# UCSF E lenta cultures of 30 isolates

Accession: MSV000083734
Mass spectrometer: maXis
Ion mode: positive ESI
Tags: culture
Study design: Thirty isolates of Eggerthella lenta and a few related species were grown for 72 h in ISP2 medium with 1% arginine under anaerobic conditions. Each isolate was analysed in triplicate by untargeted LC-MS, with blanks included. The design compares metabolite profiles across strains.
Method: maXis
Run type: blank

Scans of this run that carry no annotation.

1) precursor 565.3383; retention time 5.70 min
data:
- [121.1034, 10]
- [122.0352, 9]
- [157.0150, 12]
- [181.0921, 13]
- [207.0102, 9]
- [237.1137, 14]
- [293.1350, 10]
- [331.1513, 10]
- [333.1553, 9]
- [565.3383, 100]

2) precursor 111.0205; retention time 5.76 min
data:
- [77.9979, 46]
- [82.9984, 28]
- [87.0036, 100]
- [88.0047, 91]
- [88.0222, 58]
- [96.0100, 65]
- [97.0097, 87]
- [97.0279, 30]
- [99.0142, 28]
- [100.0114, 22]

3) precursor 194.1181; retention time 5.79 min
data:
- [97.0240, 17]
- [98.0595, 5]
- [135.0460, 59]
- [151.9370, 15]
- [153.9557, 14]
- [168.0950, 10]
- [194.1160, 100]

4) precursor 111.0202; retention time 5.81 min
data:
- [77.9986, 12]
- [78.9983, 15]
- [79.9947, 25]
- [81.0349, 15]
- [83.9952, 17]
- [87.0035, 100]
- [88.0044, 65]
- [91.9733, 12]
- [96.0091, 31]
- [97.0093, 27]

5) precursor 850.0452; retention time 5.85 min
data:
- [239.0543, 8]
- [286.9451, 8]
- [299.2578, 14]
- [319.1553, 8]
- [601.2540, 8]
- [675.9882, 16]
- [808.0020, 100]
- [809.0025, 10]
- [809.0401, 8]
- [850.0350, 12]

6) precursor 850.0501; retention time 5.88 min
data:
- [139.0094, 17]
- [229.0733, 11]
- [231.9268, 12]
- [243.9409, 20]
- [245.9342, 21]
- [251.1271, 14]
- [299.2598, 20]
- [337.9457, 11]
- [807.9979, 100]
- [809.0045, 29]

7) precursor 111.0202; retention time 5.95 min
data:
- [77.9978, 50]
- [78.9996, 17]
- [82.9984, 34]
- [87.0038, 55]
- [88.0040, 100]
- [96.0128, 21]
- [96.9728, 18]
- [97.0093, 83]
- [98.0072, 28]
- [99.0131, 27]

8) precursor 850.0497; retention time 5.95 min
data:
- [185.0579, 8]
- [227.9239, 14]
- [228.9095, 10]
- [245.9411, 7]
- [299.2604, 8]
- [343.1695, 8]
- [676.9702, 8]
- [808.0040, 100]
- [808.9913, 20]
- [850.0624, 13]

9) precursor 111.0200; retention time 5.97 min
data:
- [77.9980, 29]
- [79.0003, 14]
- [82.9957, 49]
- [84.9366, 14]
- [87.0041, 51]
- [88.0038, 100]
- [97.0097, 58]
- [99.0128, 15]
- [100.0152, 32]
- [106.0143, 15]

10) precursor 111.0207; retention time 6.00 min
data:
- [78.0000, 29]
- [78.9995, 28]
- [84.9446, 11]
- [87.0030, 61]
- [88.0049, 100]
- [93.0011, 12]
- [97.0090, 66]
- [97.0298, 14]
- [97.9739, 11]
- [98.0034, 34]

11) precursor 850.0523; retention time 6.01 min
data:
- [129.0898, 10]
- [137.0580, 27]
- [212.9131, 20]
- [237.1116, 10]
- [299.9280, 22]
- [319.9330, 14]
- [455.2447, 14]
- [807.9998, 100]
- [808.9995, 17]
- [850.0438, 23]

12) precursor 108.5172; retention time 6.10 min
data:
- [81.0685, 8]
- [87.0035, 100]
- [96.0103, 11]
- [98.0160, 11]

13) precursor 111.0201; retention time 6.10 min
data:
- [78.0010, 34]
- [79.0001, 35]
- [81.9365, 26]
- [87.0044, 100]
- [88.0037, 71]
- [89.0000, 34]
- [96.0107, 38]
- [97.0082, 47]
- [98.0015, 19]
- [98.9973, 23]

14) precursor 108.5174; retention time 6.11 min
data:
- [82.9932, 8]
- [87.0044, 100]
- [95.0141, 9]
- [96.0107, 43]
- [98.0147, 9]

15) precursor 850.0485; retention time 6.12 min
data:
- [157.0856, 8]
- [183.0984, 11]
- [197.0768, 12]
- [245.9353, 7]
- [251.1293, 10]
- [357.0467, 8]
- [675.9890, 7]
- [808.0047, 100]
- [809.0065, 14]
- [850.0504, 7]

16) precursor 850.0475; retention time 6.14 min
data:
- [101.0609, 13]
- [157.0171, 12]
- [175.9856, 13]
- [227.9251, 25]
- [245.9401, 14]
- [563.9693, 15]
- [583.9710, 13]
- [675.9703, 18]
- [808.0024, 100]
- [809.0170, 15]

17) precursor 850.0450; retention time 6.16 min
data:
- [175.9858, 12]
- [194.0893, 14]
- [227.0025, 11]
- [227.9250, 28]
- [245.9387, 20]
- [299.2580, 12]
- [462.3528, 13]
- [675.9764, 30]
- [808.0054, 100]
- [809.0073, 15]

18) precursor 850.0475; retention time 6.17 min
data:
- [212.9185, 9]
- [246.9183, 10]
- [253.1468, 11]
- [299.2627, 32]
- [299.9298, 18]
- [399.2450, 10]
- [543.9481, 10]
- [808.0024, 100]
- [809.0021, 12]
- [850.0449, 20]

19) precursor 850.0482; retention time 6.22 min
data:
- [137.0572, 15]
- [139.0339, 8]
- [227.9283, 16]
- [248.9207, 8]
- [543.9583, 7]
- [675.9852, 11]
- [807.9449, 8]
- [808.0007, 100]
- [808.9991, 14]
- [847.4681, 9]

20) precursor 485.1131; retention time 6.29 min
data:
- [123.0767, 6]
- [137.0587, 6]
- [169.0860, 7]
- [181.0865, 5]
- [193.0833, 7]
- [223.0920, 10]
- [227.0414, 6]
- [284.0447, 8]
- [483.2492, 5]
- [485.1168, 100]

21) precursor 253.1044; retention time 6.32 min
data:
- [83.0820, 34]
- [88.0743, 100]
- [96.0866, 35]
- [123.0822, 33]
- [137.0568, 75]
- [155.0650, 32]
- [175.9221, 42]
- [189.1645, 32]
- [193.0797, 32]
- [236.1026, 35]

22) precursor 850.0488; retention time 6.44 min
data:
- [123.0424, 17]
- [136.0483, 15]
- [228.8651, 16]
- [245.9380, 14]
- [415.1933, 16]
- [543.9623, 15]
- [655.9705, 21]
- [675.9766, 26]
- [807.9985, 100]
- [809.0031, 25]

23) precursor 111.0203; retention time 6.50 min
data:
- [79.0023, 17]
- [83.9970, 22]
- [88.0032, 54]
- [88.9985, 14]
- [89.9990, 15]
- [96.0700, 15]
- [97.0102, 100]
- [98.0073, 31]
- [98.0867, 14]
- [99.0144, 16]

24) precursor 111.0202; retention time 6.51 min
data:
- [83.9965, 21]
- [86.9395, 8]
- [87.0041, 34]
- [88.0041, 100]
- [88.0238, 21]
- [89.0022, 26]
- [96.0060, 11]
- [97.0118, 30]
- [98.0080, 8]
- [99.0118, 10]

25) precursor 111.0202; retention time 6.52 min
data:
- [77.9976, 7]
- [78.9989, 40]
- [83.9966, 14]
- [87.0027, 13]
- [88.0041, 100]
- [89.0010, 13]
- [93.0012, 7]
- [96.0084, 22]
- [97.0102, 51]
- [98.0050, 10]

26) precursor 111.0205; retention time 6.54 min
data:
- [77.9991, 19]
- [78.9977, 39]
- [79.0172, 15]
- [79.9957, 15]
- [83.9979, 14]
- [87.0044, 21]
- [88.0047, 100]
- [97.0090, 46]
- [98.0017, 30]
- [100.0137, 18]

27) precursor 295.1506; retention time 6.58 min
data:
- [99.0436, 32]
- [123.0429, 41]
- [137.0993, 18]
- [139.1571, 19]
- [165.0879, 36]
- [237.1100, 33]
- [238.1154, 20]
- [275.1643, 26]
- [293.1355, 95]
- [295.1503, 100]

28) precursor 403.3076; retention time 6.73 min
data:
- [93.0713, 21]
- [95.0888, 17]
- [107.0833, 22]
- [123.0411, 27]
- [137.0586, 24]
- [171.1385, 100]
- [211.0896, 15]
- [234.0833, 21]
- [271.1336, 15]
- [401.3064, 19]

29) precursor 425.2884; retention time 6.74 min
data:
- [95.0845, 20]
- [121.0668, 11]
- [123.0437, 17]
- [135.0244, 11]
- [179.0648, 13]
- [197.1137, 13]
- [259.2133, 12]
- [349.2733, 12]
- [423.2434, 14]
- [425.2855, 100]

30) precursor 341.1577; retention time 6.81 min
data:
- [137.0565, 25]
- [137.0922, 23]
- [163.0733, 23]
- [167.0323, 29]
- [194.0895, 19]
- [253.1084, 41]
- [284.2563, 21]
- [339.1398, 21]
- [339.1731, 19]
- [341.1610, 100]

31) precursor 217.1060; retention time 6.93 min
data:
- [97.0645, 16]
- [116.0689, 17]
- [123.0573, 11]
- [123.0787, 18]
- [133.9310, 11]
- [135.0826, 17]
- [153.9295, 11]
- [201.1095, 10]
- [204.8650, 18]
- [217.1049, 100]

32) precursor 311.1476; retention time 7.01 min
data:
- [97.0680, 24]
- [123.0413, 34]
- [137.0575, 51]
- [181.0837, 52]
- [193.0815, 23]
- [223.0883, 23]
- [237.1069, 24]
- [309.1313, 45]
- [309.1649, 69]
- [311.1498, 100]

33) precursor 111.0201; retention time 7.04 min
data:
- [78.9977, 12]
- [79.9955, 9]
- [87.0033, 25]
- [88.0036, 100]
- [89.0012, 25]
- [97.0097, 68]
- [98.0025, 21]
- [100.0096, 10]
- [106.0134, 20]
- [109.0189, 14]

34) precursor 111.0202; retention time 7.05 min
data:
- [79.0001, 21]
- [83.9962, 19]
- [88.0039, 100]
- [89.0015, 12]
- [93.0022, 12]
- [97.0090, 80]
- [98.0042, 32]
- [100.0117, 12]
- [106.0147, 27]
- [109.0214, 7]

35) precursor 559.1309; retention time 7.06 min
data:
- [137.0977, 5]
- [165.0535, 4]
- [190.9978, 6]
- [225.0632, 7]
- [313.1583, 8]
- [355.0682, 4]
- [357.0619, 6]
- [373.1052, 5]
- [431.2621, 5]
- [559.1312, 100]

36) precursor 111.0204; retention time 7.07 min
data:
- [78.9996, 24]
- [83.9971, 9]
- [88.0042, 100]
- [89.0022, 11]
- [93.0001, 7]
- [97.0093, 75]
- [98.0068, 30]
- [100.0136, 26]
- [101.0096, 11]
- [106.0145, 21]

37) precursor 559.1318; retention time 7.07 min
data:
- [123.0413, 16]
- [137.0572, 7]
- [197.0771, 10]
- [197.1221, 6]
- [208.0313, 7]
- [211.0944, 8]
- [223.0620, 7]
- [225.0595, 6]
- [556.2642, 6]
- [559.1335, 100]

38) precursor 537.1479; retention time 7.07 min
data:
- [207.0293, 33]
- [223.0651, 47]
- [226.0433, 31]
- [265.0143, 43]
- [267.0001, 63]
- [281.0489, 39]
- [295.1528, 35]
- [355.0716, 100]
- [371.1082, 46]
- [373.0942, 36]

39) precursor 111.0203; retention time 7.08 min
data:
- [78.9985, 28]
- [79.9966, 6]
- [83.9965, 6]
- [88.0038, 100]
- [97.0096, 49]
- [98.0056, 15]
- [100.0139, 18]
- [101.0103, 8]
- [106.0162, 9]
- [107.0105, 7]

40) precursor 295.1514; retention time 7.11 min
data:
- [101.0609, 27]
- [123.0402, 33]
- [137.0562, 23]
- [165.0895, 28]
- [201.1362, 21]
- [266.9969, 22]
- [281.0543, 21]
- [293.1378, 81]
- [293.1770, 36]
- [295.1495, 100]

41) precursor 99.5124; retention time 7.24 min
data:
- [78.9984, 42]
- [83.0847, 51]
- [88.0043, 89]
- [89.0007, 20]
- [97.0094, 100]
- [98.0082, 24]

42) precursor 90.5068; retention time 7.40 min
data:
- [78.9977, 16]
- [79.9965, 8]
- [88.0043, 100]
- [88.9997, 17]

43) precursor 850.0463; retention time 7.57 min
data:
- [123.0423, 11]
- [181.0788, 13]
- [223.0986, 15]
- [228.9102, 15]
- [243.9421, 11]
- [248.9163, 21]
- [283.1172, 11]
- [808.0010, 100]
- [808.9920, 11]
- [809.9927, 13]

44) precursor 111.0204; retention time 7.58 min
data:
- [78.9988, 40]
- [87.0023, 7]
- [88.0047, 87]
- [89.0017, 18]
- [97.0098, 100]
- [98.0060, 24]
- [100.0121, 11]
- [101.0123, 10]
- [106.0146, 41]
- [109.0186, 20]

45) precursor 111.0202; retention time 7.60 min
data:
- [78.9987, 44]
- [79.9966, 15]
- [83.9959, 17]
- [88.0044, 100]
- [89.0022, 21]
- [97.0097, 75]
- [98.0041, 38]
- [100.0134, 16]
- [106.0144, 32]
- [109.0172, 8]

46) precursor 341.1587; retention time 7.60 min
data:
- [95.0872, 22]
- [121.0622, 18]
- [134.0727, 17]
- [145.1012, 18]
- [183.0683, 19]
- [220.1828, 22]
- [221.0670, 19]
- [255.1186, 21]
- [325.1656, 17]
- [341.1599, 100]

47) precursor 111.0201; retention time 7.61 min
data:
- [78.9980, 21]
- [79.9973, 13]
- [83.9971, 15]
- [88.0043, 100]
- [89.0020, 16]
- [93.0005, 10]
- [97.0098, 78]
- [98.0047, 25]
- [100.0132, 24]
- [106.0152, 24]

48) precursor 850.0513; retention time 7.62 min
data:
- [153.0520, 14]
- [227.9215, 15]
- [232.9203, 14]
- [245.9332, 14]
- [246.9209, 15]
- [451.9566, 14]
- [475.2183, 14]
- [807.9995, 100]
- [809.0248, 17]
- [850.0522, 19]

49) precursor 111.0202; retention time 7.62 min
data:
- [79.0005, 24]
- [83.9968, 6]
- [88.0042, 100]
- [89.0017, 20]
- [97.0096, 82]
- [98.0022, 21]
- [100.0143, 7]
- [106.0148, 31]
- [107.0125, 6]
- [109.0189, 8]

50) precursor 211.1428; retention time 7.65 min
data:
- [114.0612, 13]
- [123.0811, 27]
- [139.0873, 17]
- [150.0546, 15]
- [151.1188, 19]
- [153.0544, 15]
- [165.0888, 14]
- [165.1307, 19]
- [190.0068, 14]
- [211.1446, 100]

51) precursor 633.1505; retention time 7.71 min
data:
- [123.0384, 6]
- [181.0838, 8]
- [207.0351, 6]
- [287.0085, 7]
- [299.0829, 8]
- [343.1709, 7]
- [356.0642, 7]
- [357.0733, 6]
- [631.3275, 6]
- [633.1503, 100]

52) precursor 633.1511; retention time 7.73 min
data:
- [123.0418, 6]
- [137.0574, 6]
- [197.0779, 8]
- [223.0663, 6]
- [248.9881, 5]
- [285.0118, 6]
- [357.0689, 6]
- [373.0992, 10]
- [631.3378, 6]
- [633.1528, 100]

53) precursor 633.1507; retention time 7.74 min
data:
- [113.0596, 8]
- [191.0022, 8]
- [224.0970, 10]
- [300.0867, 8]
- [329.1632, 10]
- [391.1991, 8]
- [631.3303, 17]
- [631.4478, 11]
- [631.5037, 8]
- [633.1484, 100]

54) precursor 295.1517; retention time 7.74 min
data:
- [123.0465, 30]
- [141.0902, 21]
- [165.0947, 24]
- [167.1474, 23]
- [181.1161, 23]
- [195.0989, 24]
- [237.1118, 24]
- [281.0509, 22]
- [293.1426, 72]
- [295.1535, 100]

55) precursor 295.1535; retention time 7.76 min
data:
- [109.0985, 14]
- [123.0430, 32]
- [169.0477, 17]
- [179.1052, 22]
- [235.1292, 18]
- [237.1060, 29]
- [281.0466, 9]
- [293.1350, 40]
- [293.1735, 9]
- [295.1544, 100]

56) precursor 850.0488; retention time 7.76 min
data:
- [183.0612, 11]
- [197.0796, 11]
- [228.9110, 12]
- [245.9386, 12]
- [299.2704, 14]
- [515.2333, 13]
- [675.9856, 11]
- [807.9969, 100]
- [847.4778, 11]
- [850.0516, 17]

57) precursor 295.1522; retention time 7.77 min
data:
- [123.0416, 45]
- [123.1188, 27]
- [165.0920, 31]
- [172.9858, 28]
- [181.0833, 28]
- [195.0958, 24]
- [235.1273, 29]
- [237.1111, 52]
- [293.1339, 100]
- [293.1755, 73]

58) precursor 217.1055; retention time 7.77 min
data:
- [91.9386, 10]
- [129.9608, 11]
- [133.0998, 13]
- [133.9234, 9]
- [135.9236, 11]
- [137.1302, 13]
- [151.9408, 8]
- [183.1268, 9]
- [186.9824, 9]
- [217.1061, 100]

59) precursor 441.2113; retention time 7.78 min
data:
- [121.0618, 31]
- [123.0402, 100]
- [137.0547, 21]
- [138.0643, 26]
- [181.0854, 26]
- [197.0787, 53]
- [253.1044, 38]
- [379.2250, 45]
- [439.1899, 55]
- [439.2265, 35]

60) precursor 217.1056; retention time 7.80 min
data:
- [80.9472, 8]
- [111.0421, 8]
- [114.9787, 6]
- [115.0784, 5]
- [115.9526, 6]
- [133.9285, 14]
- [140.0759, 9]
- [160.0788, 7]
- [198.1487, 10]
- [217.1062, 100]

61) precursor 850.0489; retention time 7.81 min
data:
- [123.0425, 33]
- [212.9142, 18]
- [223.0927, 16]
- [261.0943, 16]
- [268.1392, 18]
- [675.9853, 21]
- [808.0084, 100]
- [809.0178, 52]
- [846.6215, 25]
- [850.0514, 17]

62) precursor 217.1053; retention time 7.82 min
data:
- [80.9501, 13]
- [85.0627, 13]
- [103.0380, 9]
- [109.1005, 13]
- [115.9648, 25]
- [122.0470, 12]
- [148.0878, 13]
- [171.9980, 18]
- [176.9524, 14]
- [217.1053, 100]

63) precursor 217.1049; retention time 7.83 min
data:
- [111.0517, 8]
- [112.0369, 9]
- [114.0941, 13]
- [116.9848, 15]
- [123.0829, 14]
- [128.1458, 15]
- [174.0247, 9]
- [185.1221, 10]
- [201.1203, 12]
- [217.1055, 100]

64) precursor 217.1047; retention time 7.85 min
data:
- [107.0782, 10]
- [117.9624, 5]
- [133.9322, 5]
- [151.9394, 6]
- [189.8658, 7]
- [191.9689, 7]
- [195.1087, 10]
- [200.1248, 9]
- [217.1040, 100]

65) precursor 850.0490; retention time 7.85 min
data:
- [123.0428, 13]
- [137.0597, 11]
- [181.0841, 9]
- [183.0615, 9]
- [197.0811, 13]
- [227.9320, 11]
- [460.2317, 13]
- [807.9998, 100]
- [809.0061, 36]
- [850.0491, 19]

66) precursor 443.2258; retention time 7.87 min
data:
- [137.0535, 15]
- [153.0970, 19]
- [181.0788, 18]
- [197.0817, 43]
- [214.0729, 17]
- [255.1220, 20]
- [311.1576, 15]
- [441.2132, 39]
- [441.2473, 19]
- [443.2281, 100]

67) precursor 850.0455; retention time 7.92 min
data:
- [123.0393, 26]
- [181.0822, 7]
- [197.0769, 11]
- [319.9327, 12]
- [427.2730, 7]
- [517.2670, 7]
- [675.9742, 8]
- [807.9985, 100]
- [809.0110, 17]
- [847.4221, 10]

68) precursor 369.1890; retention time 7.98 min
data:
- [97.0649, 26]
- [164.0817, 28]
- [179.0678, 34]
- [183.0640, 29]
- [197.0816, 28]
- [209.0771, 28]
- [237.1094, 37]
- [281.1529, 22]
- [367.1727, 21]
- [369.1868, 100]

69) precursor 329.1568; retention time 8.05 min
data:
- [95.0854, 15]
- [124.0850, 14]
- [137.0591, 25]
- [164.0793, 20]
- [183.0637, 29]
- [197.0764, 15]
- [255.1184, 36]
- [263.8892, 19]
- [327.1461, 14]
- [329.1591, 100]

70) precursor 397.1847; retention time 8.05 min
data:
- [109.1038, 30]
- [111.1156, 31]
- [123.0435, 38]
- [123.1133, 43]
- [138.0654, 36]
- [237.1083, 33]
- [267.1234, 31]
- [395.1623, 39]
- [395.2326, 65]
- [397.1829, 100]

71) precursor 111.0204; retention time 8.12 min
data:
- [78.9990, 41]
- [79.9961, 13]
- [88.0039, 100]
- [89.0007, 21]
- [97.0089, 92]
- [98.0029, 34]
- [100.0127, 19]
- [106.0150, 20]
- [107.0130, 10]
- [109.0209, 18]

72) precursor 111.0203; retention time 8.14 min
data:
- [78.9992, 23]
- [79.9959, 5]
- [83.9968, 8]
- [88.0043, 100]
- [89.0017, 11]
- [97.0099, 81]
- [98.0051, 23]
- [100.0125, 13]
- [106.0148, 25]
- [109.0190, 10]

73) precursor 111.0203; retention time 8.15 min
data:
- [78.9998, 32]
- [83.9964, 6]
- [84.9950, 7]
- [88.0041, 49]
- [89.0027, 13]
- [97.0093, 100]
- [98.0062, 29]
- [100.0126, 18]
- [101.0110, 5]
- [106.0152, 16]

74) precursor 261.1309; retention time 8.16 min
data:
- [95.0849, 21]
- [123.0422, 5]
- [133.0774, 8]
- [150.8529, 15]
- [189.9804, 10]
- [261.1282, 100]

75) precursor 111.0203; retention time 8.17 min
data:
- [78.9993, 16]
- [88.0049, 84]
- [89.0023, 21]
- [97.0091, 100]
- [98.0062, 31]
- [100.0104, 12]
- [101.0113, 15]
- [106.0148, 21]
- [107.0142, 15]
- [109.0204, 6]

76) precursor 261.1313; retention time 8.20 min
data:
- [123.0810, 5]
- [141.0686, 8]
- [162.9515, 5]
- [188.9877, 7]
- [205.1192, 5]
- [217.0805, 7]
- [221.0875, 7]
- [251.9068, 7]
- [259.1100, 8]
- [261.1309, 100]

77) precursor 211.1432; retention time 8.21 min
data:
- [86.0947, 9]
- [92.0559, 7]
- [98.0615, 9]
- [110.1033, 8]
- [137.0987, 9]
- [154.0752, 9]
- [165.0938, 8]
- [168.0795, 17]
- [175.1114, 12]
- [211.1462, 100]

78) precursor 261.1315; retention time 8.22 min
data:
- [102.0659, 12]
- [113.0643, 7]
- [123.0814, 12]
- [155.0849, 11]
- [184.9937, 10]
- [220.0082, 9]
- [221.0782, 8]
- [224.1373, 16]
- [238.0252, 9]
- [261.1336, 100]

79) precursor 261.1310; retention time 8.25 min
data:
- [77.0054, 6]
- [101.0596, 8]
- [137.0952, 10]
- [152.0020, 8]
- [158.9579, 10]
- [161.9827, 10]
- [165.0859, 16]
- [201.0015, 7]
- [209.1107, 11]
- [261.1297, 100]

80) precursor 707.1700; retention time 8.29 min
data:
- [109.1011, 7]
- [123.0415, 12]
- [225.0603, 9]
- [281.0510, 6]
- [285.0091, 5]
- [345.1553, 5]
- [371.0996, 5]
- [373.1021, 5]
- [431.0862, 5]
- [707.1697, 100]

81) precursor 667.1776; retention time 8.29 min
data:
- [147.0671, 32]
- [149.0435, 31]
- [225.0435, 33]
- [341.0147, 25]
- [355.0719, 67]
- [359.0323, 70]
- [360.0304, 34]
- [429.0907, 100]
- [430.0929, 30]
- [431.0906, 25]

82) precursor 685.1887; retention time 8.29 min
data:
- [207.0334, 54]
- [223.0636, 58]
- [267.0013, 42]
- [285.0081, 70]
- [299.0606, 65]
- [355.0703, 79]
- [359.0283, 67]
- [371.1010, 100]
- [429.0876, 98]
- [430.0899, 47]

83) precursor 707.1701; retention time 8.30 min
data:
- [95.0866, 13]
- [101.0678, 9]
- [123.0455, 12]
- [137.0547, 12]
- [181.0820, 18]
- [225.0392, 12]
- [299.0629, 15]
- [311.1476, 14]
- [357.0690, 15]
- [707.1726, 100]

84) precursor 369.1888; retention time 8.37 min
data:
- [123.0397, 33]
- [137.0578, 48]
- [139.0745, 31]
- [166.9849, 26]
- [183.0636, 41]
- [209.0800, 36]
- [285.0067, 27]
- [367.1828, 36]
- [367.2137, 30]
- [369.1916, 100]

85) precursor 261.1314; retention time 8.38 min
data:
- [101.0613, 10]
- [115.0739, 8]
- [121.1072, 14]
- [125.0586, 8]
- [131.0705, 6]
- [139.0732, 15]
- [189.0668, 13]
- [215.8918, 9]
- [225.0434, 10]
- [261.1289, 100]

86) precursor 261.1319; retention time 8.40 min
data:
- [101.0597, 5]
- [109.0664, 4]
- [116.9697, 4]
- [125.0710, 6]
- [179.0931, 5]
- [179.1395, 4]
- [189.0896, 5]
- [239.1115, 5]
- [239.9902, 5]
- [261.1325, 100]

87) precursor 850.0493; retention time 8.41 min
data:
- [97.0647, 9]
- [123.0425, 30]
- [124.0479, 13]
- [193.0882, 8]
- [228.9137, 8]
- [675.9725, 9]
- [807.9997, 100]
- [809.0135, 11]
- [847.4050, 13]
- [850.0457, 13]

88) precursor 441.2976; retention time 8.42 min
data:
- [99.0433, 19]
- [123.0427, 25]
- [181.0839, 15]
- [197.0756, 14]
- [237.1088, 9]
- [295.1490, 15]
- [439.1947, 9]
- [439.2376, 11]
- [439.3380, 11]
- [441.2939, 100]

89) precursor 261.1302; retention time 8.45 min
data:
- [83.0129, 7]
- [110.0679, 12]
- [128.0231, 11]
- [136.0866, 8]
- [160.9750, 7]
- [196.9614, 9]
- [220.1393, 10]
- [221.0354, 8]
- [227.1335, 12]
- [261.1306, 100]

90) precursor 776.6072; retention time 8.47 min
data:
- [123.0420, 9]
- [197.0770, 4]
- [207.1059, 4]
- [209.0807, 3]
- [311.2960, 100]
- [312.2985, 19]
- [353.1563, 3]
- [510.3574, 4]
- [694.0118, 6]
- [776.6096, 37]

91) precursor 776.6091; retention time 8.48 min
data:
- [137.0583, 4]
- [237.1078, 4]
- [311.2956, 100]
- [312.3004, 21]
- [313.2961, 5]
- [693.9913, 9]
- [776.6064, 36]

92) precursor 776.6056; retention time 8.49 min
data:
- [123.0407, 3]
- [311.2943, 100]
- [312.2998, 24]
- [313.3004, 4]
- [694.0123, 3]
- [776.6056, 37]

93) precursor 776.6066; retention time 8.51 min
data:
- [123.0424, 4]
- [311.2961, 100]
- [312.2992, 25]
- [313.3023, 4]
- [693.9825, 4]
- [776.6078, 41]

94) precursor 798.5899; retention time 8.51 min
data:
- [99.0817, 7]
- [123.0402, 9]
- [181.0833, 9]
- [193.0836, 6]
- [223.1019, 6]
- [311.2967, 100]
- [312.2988, 36]
- [313.3034, 6]
- [368.3614, 15]
- [798.5883, 98]

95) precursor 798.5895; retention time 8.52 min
data:
- [101.0587, 5]
- [123.0419, 8]
- [197.0770, 9]
- [209.0748, 4]
- [311.2952, 100]
- [312.2973, 18]
- [368.3534, 7]
- [368.3776, 5]
- [369.3564, 8]
- [798.5895, 68]

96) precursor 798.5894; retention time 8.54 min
data:
- [95.0859, 5]
- [179.0705, 4]
- [237.1112, 5]
- [311.2945, 100]
- [312.3016, 16]
- [368.3495, 8]
- [381.1904, 6]
- [385.1817, 5]
- [795.3983, 4]
- [798.5850, 73]

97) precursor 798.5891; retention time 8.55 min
data:
- [123.0423, 12]
- [137.0565, 7]
- [209.0803, 6]
- [311.2946, 100]
- [312.2979, 35]
- [368.3560, 10]
- [369.3602, 6]
- [425.2128, 5]
- [795.4125, 6]
- [798.5900, 82]

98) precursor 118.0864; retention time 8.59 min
data:
- [76.9325, 14]
- [118.0866, 100]

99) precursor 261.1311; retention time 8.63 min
data:
- [91.0555, 7]
- [97.0905, 6]
- [115.0755, 5]
- [123.0865, 8]
- [131.0502, 5]
- [135.0889, 8]
- [179.9994, 7]
- [215.0195, 6]
- [245.1007, 8]
- [261.1293, 100]

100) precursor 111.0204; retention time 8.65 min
data:
- [78.9989, 27]
- [79.9985, 16]
- [88.0040, 100]
- [89.0013, 23]
- [97.0094, 93]
- [98.0046, 36]
- [100.0124, 24]
- [106.0125, 18]
- [109.0205, 14]
- [111.0202, 13]
